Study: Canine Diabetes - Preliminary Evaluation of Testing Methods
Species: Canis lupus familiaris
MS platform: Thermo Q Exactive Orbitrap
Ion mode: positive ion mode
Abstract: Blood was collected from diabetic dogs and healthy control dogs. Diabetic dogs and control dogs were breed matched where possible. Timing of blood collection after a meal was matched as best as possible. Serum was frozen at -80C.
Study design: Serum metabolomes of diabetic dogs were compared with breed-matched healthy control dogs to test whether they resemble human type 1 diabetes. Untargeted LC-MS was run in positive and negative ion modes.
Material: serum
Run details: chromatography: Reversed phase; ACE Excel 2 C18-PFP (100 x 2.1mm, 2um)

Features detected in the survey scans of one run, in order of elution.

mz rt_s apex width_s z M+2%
277.179 851 1.1e6 2 1 -
203.106 851 3.9e5 2 1 -
327.250 851 3.8e5 2 1 -
161.096 851 1.8e5 2 - -
89.008 851 5.7e5 1 - -
322.237 851 2.9e5 3 1 -
111.051 851 2.5e5 2 - -
85.076 852 6.8e5 2 - -
143.958 852 1.9e5 62 - -
89.507 852 9.7e5 2 - -
181.988 852 3.9e5 61 - -
91.008 852 2.9e5 1 - -
213.184 853 1.8e5 4 1 -
284.910 853 1.9e5 49 - -
372.310 853 1.7e5 3 1 -
92.503 853 2.7e5 3 - -
89.008 854 6.0e5 2 - -
228.268 854 2.1e5 4 1 -
130.522 854 7.5e5 62 - -
89.507 855 1.0e6 3 - -
89.008 855 5.8e5 2 - -
109.023 855 5.6e5 3 - -
91.008 855 3.4e5 3 - -
111.051 855 2.8e5 6 - -
283.262 855 1.9e5 2 - -
98.014 855 1.2e6 63 - -
85.076 856 8.0e5 3 - -
482.323 856 6.0e5 3 1 -
91.008 856 2.8e5 2 - -
218.153 857 9.2e5 2 1 -
251.200 857 4.0e5 2 1 -
89.507 857 9.2e5 2 - -
233.189 857 9.1e5 2 1 -
92.503 857 2.4e5 2 - -
283.224 857 2.2e5 2 1 -
261.242 857 2.2e5 2 1 -
70.991 857 1.7e5 6 - -
219.174 858 5.0e5 3 1 -
103.050 858 2.4e5 422 - -
89.507 858 8.6e5 1 - -
84.064 858 4.8e5 19 - -
89.507 859 9.2e5 2 - -
89.008 859 6.0e5 4 - -
109.023 859 5.4e5 8 - -
110.989 859 2.7e5 2 - -
269.247 860 2.8e5 3 1 -
283.262 860 2.9e5 2 1 -
85.076 860 1.1e6 2 1 -
103.086 860 2.8e5 2 - -
92.503 860 2.6e5 6 - -
111.051 861 2.7e5 3 - -
89.507 861 8.8e5 4 - -
89.008 861 5.5e5 3 - -
458.346 862 2.0e5 4 1 -
301.215 863 2.1e5 2 - -
81.520 863 5.9e5 1 - -
89.008 864 5.4e5 3 - -
103.086 864 2.9e5 2 - -
343.285 864 2.0e5 52 - -
328.320 864 2.0e5 2 1 -
310.309 864 1.8e5 2 1 -
81.520 865 5.1e5 5 - -
414.320 865 2.5e5 4 - -
89.507 865 7.8e5 3 - -
85.076 866 9.9e5 1 - -
91.008 866 2.7e5 4 - -
113.071 866 4.6e5 3 - -
546.352 866 1.1e6 4 1 6
331.674 867 5.6e5 4 2 -
312.159 867 5.5e5 5 2 -
283.262 867 4.4e5 3 1 -
210.127 867 4.4e5 2 1 -
309.663 867 2.4e5 4 - -
302.175 867 1.9e5 5 - -
209.119 867 2.0e5 2 - -
310.162 867 3.6e5 4 - -
332.672 867 2.3e5 5 2 -
184.073 867 1.7e5 5 - -
808.581 867 2.0e5 17 - -
111.038 867 4.8e5 2 - -
85.076 868 1.0e6 1 - -
89.008 868 5.4e5 2 - -
290.138 868 2.5e5 3 - -
504.305 868 1.7e5 3 1 -
227.200 868 1.7e5 5 - -
310.650 869 3.8e5 3 - -
398.325 869 3.0e5 4 1 -
90.526 869 6.0e5 3 - -
89.008 869 4.6e5 1 - -
109.022 869 4.9e5 4 - -
370.294 869 2.6e5 4 - -
70.991 869 1.7e5 9 - -
89.507 870 7.6e5 3 - -
81.520 870 5.3e5 2 - -
111.051 871 2.7e5 16 - -
310.310 871 1.8e5 3 - -
89.008 871 5.6e5 2 - -
91.008 871 2.8e5 2 - -
89.507 871 8.3e5 2 - -
277.179 871 7.1e5 2 1 -
90.526 871 6.5e5 7 - -
262.143 871 3.2e5 2 1 -
89.507 872 8.1e5 1 - -
91.008 872 3.2e5 1 - -
163.075 872 4.6e5 7 - -
365.135 872 4.4e5 6 1 -
92.503 872 2.6e5 13 - -
89.008 873 5.1e5 2 - -
110.990 873 2.8e5 11 - -
89.507 874 6.9e5 1 - -
468.390 874 1.7e5 2 1 -
109.023 874 4.3e5 3 - -
283.262 874 3.8e5 2 1 -
89.008 875 4.6e5 2 - -
526.429 875 1.8e5 5 - -
89.507 875 6.3e5 7 - -
343.153 875 2.5e5 6 1 -
91.008 876 2.7e5 3 - -
89.008 876 3.3e5 2 - -
312.159 877 1.0e6 8 2 -
302.175 877 5.2e5 7 2 -
91.008 877 1.8e5 1 - -
111.038 877 6.6e5 10 - -
551.332 877 2.4e5 4 - -
311.663 877 9.0e5 8 - -
309.663 877 6.0e5 7 - -
332.176 878 1.2e6 7 - -
553.828 878 4.4e5 4 - -
281.661 878 2.3e5 6 - -
92.503 878 1.8e5 1 - -
84.057 878 1.7e5 3 - -
330.675 878 2.1e5 6 - -
330.175 878 1.7e5 4 - -
321.165 878 8.1e5 5 2 -
814.011 878 2.9e5 4 2 -
550.828 878 2.0e5 5 - -
84.064 879 1.2e6 8 - -
120.025 879 8.2e5 7 - -
121.023 879 3.2e5 6 - -
424.362 879 2.5e5 2 - -
310.162 879 1.2e6 7 2 -
333.174 879 4.5e5 7 2 -
554.327 879 2.2e5 5 2 -
85.076 879 1.1e6 1 - -
90.526 879 3.1e5 2 - -
313.159 879 2.0e5 8 2 -
506.356 879 1.7e5 1 - -
104.107 880 1.1e6 8 - -
89.008 880 4.0e5 3 - -
482.404 881 5.4e5 5 1 7
90.526 881 4.0e5 2 - -
110.023 881 2.4e5 5 - -
92.503 881 1.9e5 2 - -
81.520 882 3.1e5 4 - -
110.989 882 2.5e5 8 - -
275.257 882 1.7e5 2 1 -
313.143 883 3.3e5 2 1 -
91.008 883 2.4e5 5 - -
205.085 883 9.1e5 2 1 -
229.582 883 4.2e5 2 2 -
81.520 883 3.2e5 1 - -
209.069 883 2.9e5 2 2 -
89.008 883 4.4e5 2 - -
385.292 884 1.9e5 3 1 -
380.336 884 4.8e5 3 1 -
228.232 884 2.4e5 3 1 -
89.507 885 6.4e5 3 - -
550.385 885 6.2e5 5 1 -
466.328 885 3.3e5 3 1 -
92.503 885 2.2e5 2 - -
89.008 885 4.9e5 2 - -
109.022 885 4.0e5 13 - -
81.520 885 3.3e5 4 - -
91.008 886 3.0e5 3 - -
89.008 886 5.0e5 2 - -
443.333 886 3.7e5 4 1 -
438.378 886 8.8e5 6 1 -
70.991 886 1.8e5 6 - -
417.335 886 2.5e5 2 1 -
89.507 887 6.1e5 3 - -
90.526 887 4.6e5 15 - -
110.990 887 2.6e5 8 - -
256.299 887 3.2e5 9 - -
91.008 887 3.1e5 3 - -
92.503 888 2.5e5 7 - -
89.008 888 4.8e5 1 - -
81.520 888 3.3e5 1 - -
341.265 888 3.2e5 3 1 -
336.310 888 6.5e5 2 1 -
481.157 888 2.0e5 3 - -
319.283 889 3.0e5 2 1 -
485.111 889 2.6e5 3 1 -
445.119 889 5.2e5 3 1 29
463.130 889 4.7e5 3 1 32
480.156 889 4.2e5 3 - -
109.023 889 3.9e5 2 - -
102.535 890 2.7e5 20 - -
70.991 890 1.8e5 3 - -
89.507 890 6.9e5 2 - -
399.307 891 4.5e5 6 1 -
394.352 891 1.2e6 6 1 -
89.507 891 6.3e5 2 - -
377.325 891 3.5e5 6 - -
81.520 891 3.7e5 4 - -
286.310 891 3.8e5 4 1 -
89.008 892 5.1e5 3 - -
99.055 893 3.5e5 19 - -
81.045 893 2.3e5 29 - -
424.341 893 7.8e5 4 1 -
89.507 893 6.2e5 2 - -
128.118 893 2.7e5 4 - -
638.401 893 2.6e5 3 1 -
89.008 894 4.8e5 1 - -
91.008 894 2.9e5 5 - -
109.023 894 3.6e5 3 - -
89.507 895 5.9e5 2 - -
111.053 895 1.8e5 4 - -
350.325 895 1.0e6 6 1 3
103.086 895 4.3e5 2 - -
275.257 895 2.1e5 2 1 -
355.281 896 4.9e5 6 1 -
81.520 896 3.4e5 4 - -
333.299 896 3.8e5 6 - -
92.503 896 2.6e5 5 - -
70.991 896 1.9e5 8 - -
71.085 897 2.4e5 1 - -
782.567 897 1.1e6 98 - -
510.391 897 2.6e5 6 1 -
299.256 897 1.9e5 3 - -
111.039 897 6.5e5 7 - -
304.298 897 2.8e5 3 1 -
87.055 897 2.5e5 1 - -
574.575 897 1.9e5 3 1 -
111.519 898 9.3e5 13 - -
89.008 898 5.1e5 3 - -
90.526 898 4.3e5 2 - -
71.085 898 3.7e5 2 - -
121.023 898 3.7e5 7 - -
81.520 898 3.1e5 3 - -
120.025 898 1.0e6 6 - -
89.507 898 5.7e5 3 - -
241.884 898 2.4e5 3 - -
84.058 898 1.9e5 4 - -
241.897 898 1.9e5 3 - -
110.023 899 3.1e5 12 - -
284.910 899 2.2e5 89 - -
108.518 899 2.3e5 41 - -
92.503 899 2.3e5 1 - -
91.008 899 3.1e5 2 - -
922.858 899 2.1e5 8 - -
87.092 899 1.7e5 1 - -
74.060 899 4.5e5 29 - -
81.045 899 4.0e5 1 - -
71.085 899 2.9e5 3 - -
87.055 899 2.7e5 1 - -
110.989 899 2.5e5 5 - -
84.057 899 1.8e5 1 - -
383.329 900 2.2e5 3 1 -
89.008 900 4.7e5 1 - -
92.503 900 3.0e5 3 - -
830.568 900 1.7e5 34 - -
113.071 901 1.0e6 1 - -
95.060 901 1.7e5 2 - -
108.068 901 1.7e5 2 - -
783.571 901 5.6e5 98 - -
81.520 901 2.7e5 2 - -
242.389 902 2.1e5 2 - -
111.117 902 2.4e5 2 - -
89.507 902 5.9e5 3 - -
199.169 902 4.3e5 2 1 -
91.008 902 2.9e5 5 - -
538.385 902 2.0e5 5 1 -
87.092 903 1.9e5 3 - -
81.520 903 3.0e5 3 - -
92.503 903 2.5e5 1 - -
110.991 903 2.5e5 2 - -
90.526 904 3.3e5 2 - -
70.991 904 2.0e5 3 - -
81.520 905 2.5e5 1 - -
90.526 905 3.2e5 54 - -
394.352 905 3.6e5 7 1 -
70.991 906 1.8e5 5 - -
92.503 906 2.5e5 4 - -
91.008 906 3.0e5 2 - -
89.507 907 5.4e5 2 - -
128.118 907 4.7e5 1 - -
140.082 907 4.0e5 1 - -
128.082 907 3.3e5 3 - -
81.520 907 2.5e5 2 - -
101.034 907 1.9e5 2 - -
349.200 907 2.8e5 2 1 -
371.182 907 2.9e5 2 1 -
149.023 907 1.7e5 3 - -
109.022 907 3.8e5 64 - -
300.289 908 4.4e5 2 1 -
89.008 908 4.3e5 4 - -
92.503 908 2.8e5 2 - -
81.520 909 2.7e5 9 - -
89.507 909 5.4e5 3 - -
91.008 909 3.2e5 1 - -
89.008 909 4.2e5 1 - -
92.503 910 2.6e5 3 - -
74.060 911 4.1e5 98 - -
89.008 911 4.8e5 2 - -
110.989 911 2.6e5 19 - -
125.096 912 4.4e5 2 - -
443.239 912 3.5e5 2 1 -
438.284 912 2.1e5 2 1 -
279.158 912 1.9e5 4 1 -
110.522 912 4.2e5 81 - -
110.023 912 2.5e5 7 - -
89.507 912 4.8e5 2 - -
538.386 914 4.3e5 5 1 -
87.092 914 2.0e5 4 - -
89.008 914 4.5e5 2 - -
407.278 915 7.5e5 2 1 -
429.260 915 3.9e5 3 1 -
149.023 915 1.9e5 5 - -
89.507 915 4.6e5 3 - -
110.023 915 2.3e5 1 - -
91.008 915 2.8e5 2 - -
110.991 916 2.1e5 2 - -
760.582 917 5.2e5 140 - -
89.008 917 4.5e5 4 - -
356.351 917 2.8e5 3 1 -
91.008 917 2.9e5 2 - -
355.283 917 2.6e5 3 1 -
81.520 917 1.8e5 2 - -
89.507 918 5.1e5 2 - -
761.586 919 2.3e5 140 - -
92.503 919 2.5e5 3 - -
110.991 919 2.3e5 2 - -
303.231 919 5.2e5 3 1 -
837.618 920 2.3e5 140 - -
394.352 920 1.8e5 4 1 -
758.568 920 9.8e5 141 1 -
81.520 920 2.4e5 3 - -
622.406 920 1.8e5 9 1 -
811.602 920 7.3e5 141 - -
89.008 921 4.2e5 2 - -
91.008 921 3.1e5 3 - -
92.503 922 2.5e5 6 - -
338.341 922 1.9e5 3 1 -
91.008 922 3.3e5 2 - -
356.351 922 2.4e5 2 - -
70.991 922 1.7e5 16 - -
226.158 922 4.8e5 2 1 -
89.008 923 4.1e5 1 - -
81.520 923 2.3e5 2 - -
84.064 923 5.5e5 12 - -
81.045 923 3.9e5 6 - -
140.082 923 3.3e5 9 - -
123.079 923 1.7e5 2 - -
108.068 923 1.6e5 2 - -
81.520 924 2.4e5 1 - -
91.008 925 3.0e5 3 - -
89.008 925 4.6e5 2 - -
350.325 926 1.8e5 3 - -
89.507 926 4.6e5 3 - -
81.520 926 2.2e5 2 - -
87.092 927 1.9e5 3 - -
81.520 927 2.1e5 1 - -
279.231 927 2.6e5 3 1 -
335.150 928 2.9e5 3 1 38
81.520 928 2.1e5 1 - -
279.158 928 1.8e5 4 1 -
149.023 928 1.8e5 4 - -
110.987 929 2.3e5 2 - -
91.008 929 3.1e5 3 - -
89.008 930 5.0e5 6 - -
110.989 930 3.1e5 26 - -
126.102 930 3.6e5 9 - -
111.054 930 2.0e5 6 - -
81.520 931 1.9e5 2 - -
89.507 932 4.4e5 5 - -
92.503 933 2.8e5 9 - -
89.507 934 3.9e5 2 - -
91.008 934 3.2e5 5 - -
81.520 934 2.3e5 2 - -
89.008 934 5.0e5 7 - -
81.520 935 1.8e5 1 - -
70.991 935 1.8e5 2 - -
91.008 935 3.5e5 2 - -
89.507 936 4.5e5 2 - -
84.064 936 5.6e5 16 - -
110.023 936 2.7e5 97 - -
81.520 936 1.9e5 1 - -
435.231 937 1.1e6 83 - -
452.239 937 3.1e5 35 - -
70.991 937 1.8e5 3 - -
81.520 937 2.4e5 2 - -
91.008 937 3.6e5 2 - -
128.118 938 4.4e5 3 - -
140.082 938 4.3e5 1 - -
126.102 938 4.0e5 4 - -
108.068 938 1.7e5 1 - -
81.520 939 1.9e5 1 - -
402.357 940 2.1e5 5 - -
81.520 940 1.7e5 1 - -
554.175 940 9.2e5 3 1 35
